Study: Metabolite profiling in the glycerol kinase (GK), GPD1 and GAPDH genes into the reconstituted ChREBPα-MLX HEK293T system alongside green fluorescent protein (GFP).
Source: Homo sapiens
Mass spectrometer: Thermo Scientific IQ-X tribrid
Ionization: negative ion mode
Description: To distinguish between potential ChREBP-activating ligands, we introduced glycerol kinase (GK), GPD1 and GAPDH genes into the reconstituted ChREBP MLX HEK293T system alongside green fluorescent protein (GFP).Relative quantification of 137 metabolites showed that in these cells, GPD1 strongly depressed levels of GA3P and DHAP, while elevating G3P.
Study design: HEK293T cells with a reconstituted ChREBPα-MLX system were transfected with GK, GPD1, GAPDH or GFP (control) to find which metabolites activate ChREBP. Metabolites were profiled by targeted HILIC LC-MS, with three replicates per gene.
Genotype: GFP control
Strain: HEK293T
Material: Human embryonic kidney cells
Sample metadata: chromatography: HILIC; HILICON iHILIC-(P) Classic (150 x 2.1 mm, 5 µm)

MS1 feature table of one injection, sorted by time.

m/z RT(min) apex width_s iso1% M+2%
214.201 6.23 2.1e4 9 - -
112.015 6.23 2.0e4 15 - -
177.040 6.23 1.9e4 9 - -
187.042 6.23 1.9e4 15 - -
700.188 6.23 1.9e4 13 - -
96.009 6.23 1.8e4 16 - -
158.034 6.23 1.8e4 6 - -
471.079 6.23 1.8e4 4 - -
229.071 6.23 1.7e4 18 - -
318.010 6.23 1.7e4 10 - -
190.054 6.23 1.7e4 13 - -
186.077 6.23 1.6e4 16 - -
264.058 6.23 1.6e4 13 - -
317.081 6.23 1.6e4 12 - -
243.087 6.23 1.6e4 10 - -
456.209 6.23 1.6e4 10 - -
269.088 6.23 1.5e4 10 - -
168.989 6.23 1.5e4 30 - -
140.047 6.23 1.3e4 12 - -
152.030 6.23 1.3e4 9 - -
227.092 6.23 1.3e4 25 - -
92.928 6.25 2.0e5 10 - -
283.030 6.25 1.6e5 9 - -
94.925 6.25 1.5e5 15 - -
319.006 6.25 5.4e4 9 - -
282.033 6.25 4.1e4 9 - -
84.045 6.25 3.9e4 6 - -
246.109 6.25 3.5e4 9 - -
192.066 6.25 2.8e4 13 - -
159.066 6.25 2.4e4 15 - -
217.046 6.25 1.9e4 13 - -
150.023 6.25 1.6e4 16 - -
193.979 6.25 1.5e4 7 - -
360.010 6.25 1.5e4 6 - -
82.030 6.25 1.4e4 19 - -
116.900 6.25 1.3e4 16 - -
241.029 6.25 1.3e4 6 - -
90.010 6.25 1.3e4 10 - -
216.087 6.28 1.5e5 9 10 -
171.077 6.28 1.3e5 7 - -
312.999 6.28 1.1e5 7 - -
105.019 6.28 9.7e4 6 - -
322.082 6.28 8.0e4 9 - -
88.040 6.28 7.5e4 15 - -
128.892 6.28 7.1e4 14 9 97
132.946 6.28 5.5e4 7 - -
144.066 6.28 5.3e4 16 - -
72.943 6.28 4.8e4 17 - -
72.993 6.28 3.6e4 13 - -
173.057 6.28 3.5e4 7 - -
163.840 6.28 3.2e4 15 - -
132.886 6.28 2.9e4 14 - -
99.045 6.28 2.7e4 18 - -
114.020 6.28 2.6e4 19 - -
89.970 6.28 2.6e4 14 - -
99.009 6.28 2.4e4 16 - -
321.003 6.28 2.3e4 9 - -
258.021 6.28 2.0e4 7 - -
320.110 6.28 2.0e4 6 - -
362.103 6.28 1.9e4 7 - -
195.976 6.28 1.6e4 14 - -
128.010 6.28 1.2e4 12 - -
210.931 6.30 1.4e5 17 - -
145.062 6.30 1.1e5 12 - -
279.053 6.30 9.4e4 6 - -
228.099 6.30 7.5e4 7 - -
140.976 6.30 4.4e4 15 - -
142.973 6.30 4.2e4 15 - -
70.946 6.30 4.0e4 14 - -
165.837 6.30 3.8e4 14 - -
302.135 6.30 3.4e4 6 - -
278.056 6.30 2.7e4 4 - -
291.066 6.30 2.5e4 15 - -
115.004 6.30 2.5e4 19 - -
262.075 6.30 2.3e4 7 - -
127.051 6.30 2.1e4 21 - -
239.003 6.33 4.7e4 9 - -
232.094 6.33 3.8e4 11 - -
316.981 6.33 1.2e4 8 - -
132.030 6.35 4.9e4 12 - -
307.114 6.35 2.1e4 8 - -
238.007 6.35 1.5e4 8 - -
376.082 6.38 3.3e4 9 14 -
242.114 6.38 2.2e4 9 - -
455.097 6.38 1.7e4 6 - -
784.149 6.40 1.0e5 6 35 -
283.068 6.40 3.9e4 8 - -
201.088 6.40 3.6e4 9 - -
162.041 6.40 3.1e4 6 - -
241.094 6.40 1.2e4 6 - -
290.088 6.43 5.2e4 9 14 -
232.924 6.43 4.1e4 18 - -
87.973 6.43 2.7e4 14 - -
198.954 6.43 1.8e4 12 - -
242.080 6.43 1.4e4 5 - -
348.087 6.46 1.7e5 6 - -
342.119 6.46 1.4e5 6 15 -
277.032 6.46 9.3e4 8 - -
175.072 6.46 7.3e4 8 - -
286.912 6.46 5.2e4 17 - -
233.042 6.46 3.8e4 8 - -
222.077 6.46 3.8e4 6 - -
202.072 6.46 2.9e4 9 - -
288.909 6.46 2.4e4 14 - -
323.092 6.46 1.3e4 6 - -
174.947 6.46 1.2e4 17 - -
161.057 6.48 2.1e5 6 - -
216.043 6.48 1.9e5 6 - -
408.162 6.48 1.7e5 6 15 -
263.070 6.48 1.6e5 6 - -
75.009 6.48 1.5e5 8 - -
253.999 6.48 1.3e5 6 - -
152.996 6.48 1.2e5 6 - -
282.109 6.48 1.1e5 9 - -
133.052 6.48 9.9e4 12 - -
360.087 6.48 9.5e4 9 - -
78.959 6.48 9.4e4 6 - -
188.067 6.48 9.3e4 6 - -
233.078 6.48 8.6e4 5 - -
144.066 6.48 7.5e4 8 - -
201.077 6.48 7.0e4 8 - -
129.019 6.48 7.0e4 15 - -
84.045 6.48 6.9e4 4 - -
181.029 6.48 5.9e4 8 - -
231.098 6.48 5.8e4 6 - -
202.083 6.48 5.6e4 6 - -
187.061 6.48 4.9e4 6 - -
170.833 6.48 4.6e4 6 - -
185.057 6.48 4.2e4 12 - -
171.041 6.48 4.2e4 8 - -
162.023 6.48 4.0e4 8 - -
255.996 6.48 4.0e4 4 - -
83.014 6.48 3.9e4 12 - -
277.086 6.48 3.2e4 6 - -
157.025 6.48 3.2e4 11 - -
99.009 6.48 3.1e4 17 - -
123.056 6.48 2.9e4 11 - -
248.060 6.48 2.9e4 6 - -
332.092 6.48 2.8e4 6 - -
238.025 6.48 2.3e4 6 - -
172.830 6.48 2.3e4 6 - -
188.093 6.48 2.3e4 8 - -
72.993 6.48 2.2e4 9 - -
138.020 6.48 2.2e4 11 - -
174.077 6.48 2.2e4 6 - -
199.061 6.48 2.1e4 8 - -
199.054 6.48 2.1e4 5 - -
184.061 6.48 2.1e4 13 - -
145.025 6.48 1.9e4 8 - -
265.032 6.48 1.9e4 8 - -
229.072 6.48 1.9e4 8 - -
104.035 6.48 1.8e4 9 - -
153.030 6.48 1.8e4 11 - -
103.023 6.48 1.7e4 12 - -
359.092 6.48 1.7e4 5 - -
233.103 6.48 1.7e4 8 - -
187.072 6.48 1.5e4 8 - -
383.122 6.48 1.5e4 4 - -
141.030 6.48 1.5e4 12 - -
285.120 6.48 1.4e4 8 - -
259.082 6.48 1.3e4 9 - -
261.098 6.48 1.2e4 5 - -
293.081 6.51 1.7e5 4 - -
157.062 6.51 1.3e5 21 7 -
88.004 6.51 1.2e5 8 - -
74.025 6.51 1.2e5 13 - -
129.056 6.51 1.1e5 13 - -
187.109 6.51 1.0e5 6 - -
163.040 6.51 8.0e4 6 - -
85.004 6.51 6.5e4 21 - -
100.040 6.51 6.0e4 9 - -
136.892 6.51 3.6e4 6 - -
120.012 6.51 3.6e4 7 - -
93.034 6.51 3.3e4 6 - -
203.092 6.51 3.2e4 8 - -
189.077 6.51 3.2e4 20 - -
170.082 6.51 3.0e4 8 - -
103.040 6.51 2.9e4 24 - -
215.056 6.51 2.9e4 11 - -
273.120 6.51 2.6e4 6 - -
207.068 6.51 2.6e4 18 - -
289.069 6.51 2.5e4 6 - -
84.009 6.51 2.5e4 9 - -
247.082 6.51 2.4e4 6 - -
119.050 6.51 2.3e4 4 - -
261.109 6.51 2.2e4 4 - -
219.087 6.51 2.1e4 7 - -
231.087 6.51 2.0e4 6 - -
141.980 6.51 1.9e4 8 - -
318.978 6.51 1.9e4 8 - -
253.046 6.51 1.8e4 6 - -
213.088 6.51 1.6e4 6 - -
186.113 6.51 1.6e4 6 - -
304.062 6.51 1.6e4 8 - -
87.045 6.51 1.3e4 21 - -
135.895 6.51 1.3e4 9 - -
355.105 6.53 1.3e5 4 13 -
98.025 6.53 9.9e4 30 - -
114.902 6.53 8.0e4 24 - -
285.045 6.53 8.0e4 6 - -
